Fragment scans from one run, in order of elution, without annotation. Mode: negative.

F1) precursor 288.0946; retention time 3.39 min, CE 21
m/z	137.0097	137.0255	142.9913	153.9492	166.9895	172.8861	177.0626	179.0880	187.0001	200.9814	204.9853	216.0389	216.9188	218.9823	225.8669	228.9587	247.9406	288.0949
Abundance	16	5	6	19	12	6	11	9	7	10	11	7	13	13	20	6	15	100

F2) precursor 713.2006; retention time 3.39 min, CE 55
m/z	107.9939	178.0842	206.1132	244.0321	257.0500	288.0924	289.0859	316.1256	317.1270
Abundance	43	9	5	5	5	18	5	100	18

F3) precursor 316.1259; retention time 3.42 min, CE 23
m/z	107.9947	108.9997	177.0700	178.0569	178.0823	288.0971	289.0986	316.1275
Abundance	100	10	7	4	19	21	7	24

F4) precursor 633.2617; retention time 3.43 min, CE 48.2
m/z	107.9944	108.9976	178.0832	179.0862	206.1136	288.0474	288.0946	289.0807	289.1012	316.0710	316.1266	317.1295
Abundance	100	16	26	8	11	6	50	6	7	8	87	9

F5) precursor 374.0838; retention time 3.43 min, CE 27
m/z	107.9941	108.9809	108.9970	109.9975	177.0722	178.0586	178.0829	179.0839	206.1131	229.0172	288.0554	288.0916	289.0962	316.1259	317.1296
Abundance	100	5	8	4	5	8	17	5	8	4	5	36	13	80	16

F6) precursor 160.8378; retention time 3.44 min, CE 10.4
m/z	118.0272	142.9744	160.8349
Abundance	14	14	100

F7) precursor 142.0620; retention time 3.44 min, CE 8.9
m/z	116.0380	117.0530	140.0260	140.0473	142.0625
Abundance	7	11	12	15	100

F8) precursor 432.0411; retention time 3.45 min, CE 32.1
m/z	107.9949	178.0588	178.0828	206.1080	228.9969	237.0318	257.0538	258.8770	261.9521	268.9732	280.0259	288.0912	289.0984	304.9542	316.0725	316.1234	317.1295	374.1124
Abundance	50	5	5	6	6	5	9	5	4	5	5	32	7	6	11	100	14	5

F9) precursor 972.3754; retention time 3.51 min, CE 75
m/z	107.9943	109.0012	138.0402	177.0746	178.0620	178.0844	206.1092	207.1177	229.0249	257.0496	288.0440	288.0949	289.0991	302.8981	316.1247	317.1260	318.1292
Abundance	100	12	4	6	5	17	8	4	11	10	7	49	10	10	99	16	8

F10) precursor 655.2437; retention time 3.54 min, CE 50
m/z	107.9944	108.9938	109.0040	177.0774	178.0823	206.1136	229.0047	229.0235	244.0349	288.0614	288.0954	289.0905	316.1271	317.1283
Abundance	100	5	10	12	18	10	4	11	5	15	40	5	72	14

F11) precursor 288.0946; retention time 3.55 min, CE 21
m/z	108.0187	130.9803	132.9879	134.0219	136.9443	137.0173	173.8427	177.0759	178.0642	184.9504	194.9558	196.8959	200.9567	215.0307	228.9850	249.0328	260.9981	288.0948
Abundance	22	11	15	16	26	21	14	32	12	18	11	20	12	39	11	14	22	100

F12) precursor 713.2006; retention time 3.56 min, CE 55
m/z	107.9946	109.0037	177.0722	288.0927	289.0995	316.0771	316.1266	317.1289
Abundance	44	4	4	25	4	9	100	18

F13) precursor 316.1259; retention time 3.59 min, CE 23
m/z	107.9941	108.9974	177.0679	178.0735	200.9845	207.1207	244.0360	288.0944	289.1002	316.1274
Abundance	100	11	7	10	4	5	6	37	5	17

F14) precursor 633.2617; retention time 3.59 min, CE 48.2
m/z	107.9942	108.9964	178.0837	206.1142	288.0950	316.1249	317.1296
Abundance	100	15	7	7	39	61	11

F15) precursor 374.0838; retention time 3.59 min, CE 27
m/z	107.9948	109.0011	136.0327	177.0733	178.0819	179.0869	200.9924	206.1150	229.0212	288.0915	289.0975	316.0529	316.1239	317.0700	317.1293
Abundance	100	13	5	5	30	7	4	17	4	33	8	5	85	7	25

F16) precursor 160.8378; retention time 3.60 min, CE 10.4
m/z	114.4681	116.9926	129.8624	160.8380
Abundance	8	16	6	100

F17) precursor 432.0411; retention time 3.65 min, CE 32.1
m/z	107.9956	178.0816	182.8632	188.9407	228.9929	230.0297	260.9702	280.0287	288.0898	289.0988	294.9198	302.9506	303.9460	310.0731	316.0669	316.1259	317.1261	318.1301
Abundance	76	9	9	13	13	9	12	9	28	10	11	9	15	14	22	100	30	10

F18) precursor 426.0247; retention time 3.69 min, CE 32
m/z	172.8590	182.9255	184.9224	188.8553	190.8380	190.8516	257.9077	258.9142	286.9468	289.9242	302.9029	302.9400	303.9538	304.9113	304.9608	305.9493	314.9692	330.9730
Abundance	17	38	13	100	26	48	8	10	14	9	8	17	34	13	25	10	15	13

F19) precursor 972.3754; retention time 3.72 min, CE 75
m/z	107.9952	109.0023	177.0754	178.0671	178.0840	229.0215	257.0505	288.0955	289.1006	316.1255	317.1295
Abundance	100	13	10	7	13	12	6	33	4	80	9

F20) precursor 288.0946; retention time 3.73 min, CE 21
m/z	109.9900	116.9221	120.9349	124.0058	154.8959	166.9884	177.0709	178.0598	178.0735	178.9900	180.9850	182.9619	220.2809	220.9811	226.8823	228.9692	242.9865	288.0967
Abundance	18	12	10	17	17	16	25	16	26	14	24	12	16	10	15	10	25	100

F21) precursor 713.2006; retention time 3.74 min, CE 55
m/z	107.9943	108.9926	177.0763	178.0834	206.1135	288.0909	316.1253	317.0969	317.1277
Abundance	52	5	6	6	6	22	100	4	8

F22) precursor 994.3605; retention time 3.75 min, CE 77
m/z	107.9945	108.9877	109.0016	135.1330	177.0756	178.0811	199.0075	229.0084	229.0250	251.0045	257.0512	288.0431	288.0939	289.0946	316.1219	317.1268
Abundance	89	7	6	4	9	12	6	4	6	4	17	5	47	8	100	17

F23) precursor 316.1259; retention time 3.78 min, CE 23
m/z	107.9946	109.0015	177.0761	178.0835	179.0863	206.1129	288.0960	289.0984	316.1245
Abundance	100	13	5	39	6	6	26	8	25

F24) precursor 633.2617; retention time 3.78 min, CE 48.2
m/z	107.9945	109.0018	178.0822	206.1145	288.0550	288.0941	289.0726	289.1031	290.1042	316.1250	317.0876	317.1274
Abundance	100	10	19	7	8	52	6	5	4	67	4	9

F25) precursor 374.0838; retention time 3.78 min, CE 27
m/z	107.9946	108.9905	109.0026	178.0801	288.0942	289.0996	316.1242	317.1243
Abundance	100	7	12	22	39	6	65	11

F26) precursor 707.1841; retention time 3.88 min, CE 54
m/z	107.9941	178.0811	216.8500	218.8456	229.0238	240.9075	257.0508	262.8929	284.9286	288.0943	302.9439	304.9626	317.1287	331.9486	332.9529	417.0279	497.0011	527.0438
Abundance	100	23	34	20	68	22	81	21	22	49	23	20	22	20	35	26	22	26

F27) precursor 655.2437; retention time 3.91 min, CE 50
m/z	107.9942	109.0029	177.0529	177.0754	178.0586	178.0828	206.1112	229.0181	257.0505	288.0945	316.1242	317.0898	317.1276	318.1362
Abundance	100	14	7	5	9	22	8	6	6	46	82	4	9	6

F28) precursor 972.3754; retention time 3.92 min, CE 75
m/z	107.9947	109.0028	177.0755	178.0808	206.1152	257.0535	288.0950	289.0991	316.1262	317.1243	318.1322
Abundance	69	11	4	8	8	7	41	6	100	19	6

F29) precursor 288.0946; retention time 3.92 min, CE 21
m/z	116.9705	143.0533	155.9943	172.9995	177.0759	182.9714	200.9905	201.9553	202.9806	204.9700	206.1149	206.2207	216.9773	225.9976	231.0288	240.9830	241.0415	288.0918
Abundance	11	17	29	11	11	17	20	33	15	20	68	21	25	47	14	16	21	100

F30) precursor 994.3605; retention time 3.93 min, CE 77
m/z	107.9951	109.0021	177.0762	178.0808	199.0083	206.1064	229.0199	257.0552	288.0566	288.0951	316.1259	317.1288
Abundance	100	6	5	15	5	8	6	7	5	41	93	18

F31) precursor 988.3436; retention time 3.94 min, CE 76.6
m/z	107.9929	108.9875	109.0024	177.0709	178.0840	206.1138	229.0223	244.0324	257.0248	257.0535	258.0531	288.0689	288.0955	289.0991	316.0925	316.1262	317.1207	376.9725
Abundance	100	8	14	10	19	11	43	6	15	50	9	11	54	7	23	76	11	10

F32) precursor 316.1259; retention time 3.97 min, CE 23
m/z	107.9946	108.9993	177.0776	178.0824	288.0942	289.0977	316.1240
Abundance	100	12	7	20	28	5	19

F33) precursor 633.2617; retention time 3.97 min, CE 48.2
m/z	107.9951	109.0025	178.0828	206.1139	288.0945	289.0916	316.1254	317.1311
Abundance	100	7	12	11	30	6	57	6

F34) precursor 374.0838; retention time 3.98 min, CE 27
m/z	107.9946	109.0006	177.0743	178.0820	183.9867	206.1142	244.0298	288.0942	289.0594	289.0894	316.0798	316.1262	317.1292
Abundance	100	12	7	16	6	11	4	34	4	4	7	68	25

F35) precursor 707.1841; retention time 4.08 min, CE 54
m/z	107.9939	218.8450	228.0148	229.0221	246.8944	257.0274	257.0537	288.0934	302.9453	304.9562	306.9587	316.1270	330.9341	331.9433	332.9583	360.9846	418.0239	497.0011
Abundance	100	16	15	58	30	28	73	29	15	28	14	84	24	14	16	15	16	25

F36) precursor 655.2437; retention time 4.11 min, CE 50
m/z	107.9951	108.9998	177.0716	178.0777	206.1123	229.0188	288.0963	289.0966	316.1262	317.1262
Abundance	100	8	8	8	9	5	35	8	57	11

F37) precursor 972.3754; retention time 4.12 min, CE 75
m/z	107.9946	108.9997	178.0833	206.1039	229.0187	257.0529	288.0949	316.1252	317.1303
Abundance	100	5	8	7	5	6	29	86	15

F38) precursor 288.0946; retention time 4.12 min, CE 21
m/z	108.0052	137.0176	154.9911	177.0441	177.0767	178.0825	178.9667	180.9632	200.9684	200.9912	204.9848	206.1178	230.0293	232.7785	246.9930	268.9734	269.9790	288.0958
Abundance	7	34	23	7	22	37	20	26	8	39	17	30	32	7	23	35	18	100

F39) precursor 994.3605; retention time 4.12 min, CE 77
m/z	107.9949	108.9997	163.0558	177.0748	178.0832	199.0083	206.1148	229.0153	244.0338	253.0223	257.0535	288.0960	316.1250	317.0828	317.1293	338.0888	413.0268
Abundance	100	11	4	8	12	7	7	19	4	4	18	62	97	5	23	5	7

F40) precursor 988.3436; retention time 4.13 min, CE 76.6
m/z	107.9947	108.9996	137.0419	177.0734	178.0839	183.9866	206.1130	229.0161	257.0536	258.0479	288.0933	289.0871	316.0985	316.1266	317.1308	332.9503	537.0554
Abundance	100	9	6	5	7	7	4	17	40	6	47	6	16	55	14	5	4

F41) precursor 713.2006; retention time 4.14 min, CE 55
m/z	107.9946	178.0814	206.1129	229.0224	244.0321	257.0553	288.0544	288.0925	316.1267	317.1287
Abundance	52	9	6	4	5	5	5	17	100	21

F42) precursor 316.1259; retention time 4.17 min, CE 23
m/z	107.9948	108.9996	136.0382	177.0730	178.0604	178.0833	179.0853	288.0957	289.1006	316.1255
Abundance	100	11	6	5	7	29	4	32	4	21

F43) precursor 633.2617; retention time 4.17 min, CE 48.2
m/z	107.9951	109.0027	177.0759	178.0832	200.9900	206.1167	288.0956	289.1018	316.1266	317.1287
Abundance	100	12	6	17	4	11	44	6	75	10

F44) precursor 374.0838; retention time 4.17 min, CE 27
m/z	107.9949	177.0763	178.0813	198.9936	288.0963	289.0977	316.1254	317.0981	317.1300
Abundance	100	5	12	5	43	14	62	4	18

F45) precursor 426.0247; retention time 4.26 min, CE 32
m/z	138.8992	172.8389	172.8619	174.8576	182.9250	188.8331	188.8566	190.8544	260.9139	284.9318	302.9452	303.9532	304.9564	305.9480	306.9480	314.9663	330.9783	332.9872
Abundance	15	16	40	19	40	29	100	65	17	21	27	32	22	15	15	16	18	16

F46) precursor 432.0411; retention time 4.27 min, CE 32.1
m/z	107.9937	135.8746	136.8993	177.0760	178.0829	186.9412	222.9871	260.9661	266.9780	284.9101	288.0936	290.9446	302.0181	306.9642	311.9316	316.1249	317.1263	324.9859
Abundance	70	8	8	14	9	8	10	13	9	9	41	9	8	8	8	100	19	8

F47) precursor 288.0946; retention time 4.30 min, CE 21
m/z	112.9771	128.9933	133.9010	145.0601	178.0707	216.0018	216.8626	222.9760	223.8351	238.8219	239.9879	240.9784	242.9811	244.9623	248.0207	253.8925	268.9737	288.0951
Abundance	37	50	59	100	82	43	38	52	65	40	96	65	65	73	49	44	100	82

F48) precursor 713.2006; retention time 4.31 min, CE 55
m/z	107.9944	178.0842	206.1133	288.0941	289.1010	310.0751	316.0710	316.1270	317.1241	453.1086
Abundance	41	7	9	18	6	10	13	100	18	4

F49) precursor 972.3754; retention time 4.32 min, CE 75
m/z	107.9940	109.0021	110.9971	177.0772	178.0694	178.0827	206.1134	228.9850	229.0218	246.9601	257.0532	258.0625	286.9021	288.0947	302.9314	316.0660	316.1263	317.1325
Abundance	68	6	5	14	7	9	6	8	13	6	15	9	7	53	6	7	100	24

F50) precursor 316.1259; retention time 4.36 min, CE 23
m/z	107.9941	108.0219	108.9945	177.0679	178.0840	204.9693	244.0323	288.0948	289.0652	289.0998	316.1269
Abundance	100	6	6	8	23	5	6	16	4	7	17

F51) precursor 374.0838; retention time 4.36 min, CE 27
m/z	107.9945	109.0020	136.0379	177.0648	178.0812	206.0976	206.1136	229.0223	257.0584	288.0713	288.0963	289.0972	316.1253	317.1074	317.1309
Abundance	100	13	6	8	20	6	12	4	4	17	45	10	80	12	14

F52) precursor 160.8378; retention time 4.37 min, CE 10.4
m/z	116.9226	117.9134	119.0277	142.8495	143.8626	160.8383
Abundance	27	5	17	4	8	100

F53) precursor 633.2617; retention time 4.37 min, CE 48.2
m/z	107.9948	109.0031	177.0634	178.0834	206.0930	229.0220	288.0648	288.0967	289.0594	289.0936	316.1263	317.1065	317.1266
Abundance	100	8	5	26	7	7	6	31	4	4	61	8	10

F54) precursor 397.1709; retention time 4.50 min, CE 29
m/z	132.9881	151.9845	156.9573	170.9841	178.0816	182.9716	183.1005	185.0155	188.8780	202.9859	210.9552	210.9955	214.9850	225.0090	252.9997	288.9896	295.1277	332.9686
Abundance	47	51	76	53	41	41	38	41	40	100	45	64	74	65	72	51	48	48

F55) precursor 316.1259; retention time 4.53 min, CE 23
m/z	107.9940	108.9932	147.0309	172.9989	177.0737	178.0651	178.0834	179.0869	188.0269	206.1181	208.1225	244.0361	276.0437	288.0622	288.0974	289.0472	316.1277
Abundance	100	23	6	4	14	7	23	9	6	11	4	5	5	10	55	4	24

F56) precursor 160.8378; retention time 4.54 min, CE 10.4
m/z	116.9249	118.0278	125.8604	143.8877	160.8384
Abundance	19	15	17	24	100

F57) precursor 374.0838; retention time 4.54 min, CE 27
m/z	107.9948	109.0034	136.0371	162.9951	163.0474	177.0757	178.0848	179.0834	206.1094	216.9862	225.0011	229.0183	245.0323	288.0928	316.1035	316.1243	317.0729	317.1268
Abundance	100	21	7	7	5	7	13	7	21	7	4	8	5	47	47	77	7	22

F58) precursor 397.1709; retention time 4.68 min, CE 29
m/z	133.0041	140.9209	157.0042	162.9980	169.9305	205.0047	215.9792	216.9857	228.9839	234.9571	256.9692	257.0139	263.9768	264.9787	272.9911	278.9780	297.1317	309.1211
Abundance	94	47	100	41	66	36	88	67	87	64	50	42	34	68	62	44	51	36

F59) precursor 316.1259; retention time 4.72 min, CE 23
m/z	107.9950	108.9972	136.0391	164.9879	168.9996	177.0777	178.0776	206.1117	208.1223	219.8209	275.0091	288.0902	316.1247
Abundance	100	5	5	7	7	8	12	7	5	6	5	18	20

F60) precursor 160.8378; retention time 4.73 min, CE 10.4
m/z	125.8700	126.9246	143.8588	148.0481	160.8349
Abundance	7	8	10	14	100

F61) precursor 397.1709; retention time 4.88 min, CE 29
m/z	112.8981	116.9286	170.9740	197.9869	198.9998	203.9990	234.9944	245.1523	260.9813	270.9655	271.1588	282.9707	295.1350	300.1875	316.9768	318.9608	324.0307	329.1735
Abundance	70	61	54	71	46	56	80	46	44	65	62	70	51	58	44	100	78	52

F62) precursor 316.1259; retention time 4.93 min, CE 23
m/z	107.9915	109.0000	162.8211	177.0763	178.0805	190.9889	197.9912	206.1168	217.0944	223.8309	243.8564	244.0355	256.9858	270.9759	278.9780	288.0579	288.0881	316.1280
Abundance	100	39	18	35	45	15	23	51	32	16	16	32	16	26	16	18	59	34

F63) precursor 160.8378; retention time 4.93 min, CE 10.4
m/z	116.9264	119.0315	142.9791	160.8378
Abundance	41	23	43	100

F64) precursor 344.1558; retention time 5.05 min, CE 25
m/z	107.9944	109.0035	116.9898	140.9953	164.0669	169.0244	178.0829	182.9829	193.0790	223.0913	231.9348	257.0553	266.9635	272.0590	272.8777	274.9676	316.1282	344.1555
Abundance	100	9	6	5	4	7	10	6	6	5	5	5	8	6	4	5	20	20

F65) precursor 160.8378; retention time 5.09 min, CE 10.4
m/z	116.9780	118.0215	118.9217	119.0061	119.9639	120.0136	125.8705	128.8892	143.8629	160.8388
Abundance	7	19	23	24	2	10	11	18	42	100

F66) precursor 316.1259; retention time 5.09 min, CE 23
m/z	107.9932	108.9977	120.0783	121.0229	151.0244	177.0502	178.0840	190.9846	200.8383	220.9889	240.9857	242.8860	288.0443	288.0921	289.0760	298.9337	298.9827	316.1265
Abundance	100	20	15	13	13	14	18	13	11	14	15	16	31	59	16	18	12	56

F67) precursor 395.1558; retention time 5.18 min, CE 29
m/z	109.8739	115.0237	116.9934	122.9964	131.9022	164.9508	171.0969	182.0218	238.9821	243.0163	249.0099	257.1397	258.9716	258.9943	289.9834	296.9506	302.8294	330.1676
Abundance	41	51	74	53	53	41	49	41	46	84	74	41	100	57	51	47	60	78

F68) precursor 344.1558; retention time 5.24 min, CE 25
m/z	107.9704	107.9941	131.0356	143.8465	167.9482	185.8707	206.0921	206.1141	218.9845	219.0215	229.0202	245.0217	245.1481	266.9496	304.9719	304.9953	316.1236	344.1550
Abundance	23	100	13	13	10	10	10	24	11	10	11	11	13	10	13	21	24	25

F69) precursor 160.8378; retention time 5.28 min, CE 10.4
m/z	115.0274	116.8947	118.0004	160.8363
Abundance	14	8	4	100

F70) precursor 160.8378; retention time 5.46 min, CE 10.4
m/z	114.9793	116.9211	120.9825	142.9894	160.8349
Abundance	31	22	31	10	100

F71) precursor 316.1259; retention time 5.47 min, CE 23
m/z	107.9944	108.9881	136.0386	142.9795	144.8667	150.8568	164.8312	177.0766	178.0830	243.8564	254.1726	256.9707	273.1812	278.9785	288.0892	289.0898	298.9631	316.1273
Abundance	100	14	21	23	16	25	14	20	11	14	16	13	15	13	39	11	13	59

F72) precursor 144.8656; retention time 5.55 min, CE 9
m/z	104.0199	104.9940	144.8644
Abundance	61	44	100

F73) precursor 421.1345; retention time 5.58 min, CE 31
m/z	112.9785	130.9797	142.9763	168.9877	174.9924	185.8752	203.0056	205.9684	230.9855	254.9767	259.0109	265.0021	272.9911	278.9795	279.9854	285.0605	286.9672	298.9894
Abundance	65	40	62	37	41	37	34	49	52	50	36	60	42	81	100	41	41	94

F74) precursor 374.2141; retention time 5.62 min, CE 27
m/z	107.9924	110.9225	126.8745	168.9842	178.0712	178.9854	207.1143	208.9924	222.9970	229.0014	240.9829	266.9776	286.9850	288.0888	310.1035	316.1268	317.1673	336.9770
Abundance	93	42	40	67	42	50	41	54	64	56	98	77	68	56	54	100	43	49

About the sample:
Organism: Homo sapiens
MS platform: Agilent 6550 QTOF
Preparation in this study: Chloroform-methanol (2:1) extraction split into aqueous and organic fractions, reconstituted in methanol-water with reserpine internal standard; HILIC and RPLC on Agilent 6550 Q-TOF, positive and negative ionization.
Material: follicular fluid
Method: RPLC negative mode
Clinical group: unexplained infertility
Sample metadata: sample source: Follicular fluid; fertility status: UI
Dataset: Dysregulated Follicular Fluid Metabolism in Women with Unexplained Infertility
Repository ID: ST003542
